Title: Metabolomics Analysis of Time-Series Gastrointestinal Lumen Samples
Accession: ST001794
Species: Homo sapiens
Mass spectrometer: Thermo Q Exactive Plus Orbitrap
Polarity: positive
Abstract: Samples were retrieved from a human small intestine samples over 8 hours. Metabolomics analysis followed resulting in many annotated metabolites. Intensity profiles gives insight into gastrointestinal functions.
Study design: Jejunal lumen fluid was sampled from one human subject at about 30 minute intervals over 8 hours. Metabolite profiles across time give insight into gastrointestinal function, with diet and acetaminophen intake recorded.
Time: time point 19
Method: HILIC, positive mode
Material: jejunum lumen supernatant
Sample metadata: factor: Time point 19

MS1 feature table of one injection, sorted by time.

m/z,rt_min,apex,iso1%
255.1013,7.87,4.0e5,-
165.1240,7.87,3.6e5,-
185.1152,7.87,2.7e5,-
304.0598,7.87,2.5e5,-
217.1055,7.87,1.4e5,-
498.9024,7.88,1.4e6,-
566.8902,7.88,1.2e6,10
634.8778,7.88,1.1e6,-
169.1704,7.88,4.2e5,-
872.8340,7.88,3.3e5,12
157.0839,7.88,2.0e5,-
805.3470,7.88,1.8e5,-
277.0989,7.88,1.6e5,-
702.8652,7.88,8.3e5,15
770.8526,7.88,7.1e5,-
804.8463,7.88,4.0e5,-
118.0865,7.89,2.1e6,-
214.0306,7.90,4.5e5,-
98.0967,7.90,4.5e5,-
219.1345,7.90,1.3e5,-
226.2173,7.90,1.3e5,-
118.0654,7.91,1.9e6,-
72.0810,7.92,1.2e6,-
116.1073,7.92,2.1e6,-
141.1390,7.92,1.4e6,-
277.0904,7.92,5.7e5,-
205.0687,7.92,4.7e5,-
100.1123,7.95,1.0e6,-
72.0810,7.95,1.6e6,-
259.0932,7.95,5.2e5,-
75.0936,7.95,3.2e5,-
96.0810,7.97,6.4e5,-
117.1106,7.97,2.3e5,-
116.1266,7.97,1.5e5,-
383.1170,7.98,2.2e5,-
114.0917,7.99,1.6e6,-
219.0274,7.99,3.0e5,-
428.9977,7.99,2.0e5,-
168.1581,7.99,1.5e5,-
196.1553,7.99,1.4e5,-
141.1390,7.99,2.0e6,10
145.1703,7.99,1.6e6,-
134.1179,7.99,9.5e5,10
143.1547,7.99,6.8e5,12
114.1110,7.99,5.0e5,-
225.0352,7.99,4.3e5,-
271.0409,7.99,4.1e5,-
213.1243,7.99,3.1e5,15
157.1340,7.99,3.1e5,-
212.2127,7.99,2.7e5,-
260.1520,7.99,2.3e5,-
295.1296,7.99,2.0e5,-
293.0227,7.99,1.6e5,-
122.0967,8.00,6.9e5,-
98.0967,8.00,5.4e5,-
332.1824,8.00,2.0e5,-
103.1313,8.00,1.9e5,-
214.1450,8.01,5.1e5,-
214.0711,8.01,2.5e5,-
185.1846,8.01,2.5e5,-
186.1971,8.01,1.6e5,-
494.8127,8.01,1.4e5,-
72.0810,8.02,2.0e6,-
219.1344,8.02,3.7e5,-
214.1157,8.02,1.6e5,-
146.1737,8.02,1.4e5,-
167.1547,8.03,1.1e6,-
140.1267,8.03,5.8e5,-
97.0763,8.03,2.7e5,-
425.2040,8.03,1.4e5,-
144.1387,8.03,3.7e5,-
122.0815,8.03,1.6e5,-
283.1273,8.03,1.3e5,-
261.1452,8.04,6.3e5,13
101.0793,8.04,4.7e5,-
187.1082,8.04,2.3e5,-
210.1972,8.05,1.9e6,14
141.1390,8.05,1.8e6,-
83.0606,8.05,7.5e5,-
185.1654,8.05,4.6e5,-
352.1514,8.05,4.0e5,-
175.1082,8.05,2.6e5,-
183.1690,8.05,2.2e5,-
294.1458,8.05,1.5e5,-
98.0967,8.06,5.2e5,-
159.1496,8.06,2.4e5,-
218.9204,8.06,1.4e5,-
216.9234,8.08,3.1e5,-
80.9481,8.09,2.3e5,-
200.0745,8.09,1.3e5,-
349.1114,8.10,1.5e5,-
214.0331,8.11,6.2e5,-
260.1614,8.11,1.5e5,-
219.1345,8.12,5.3e5,-
303.1673,8.12,4.6e5,-
318.1670,8.12,3.9e5,-
214.1516,8.12,2.3e5,-
325.1492,8.12,1.7e5,-
171.1860,8.12,1.5e5,-
263.0985,8.12,1.5e5,-
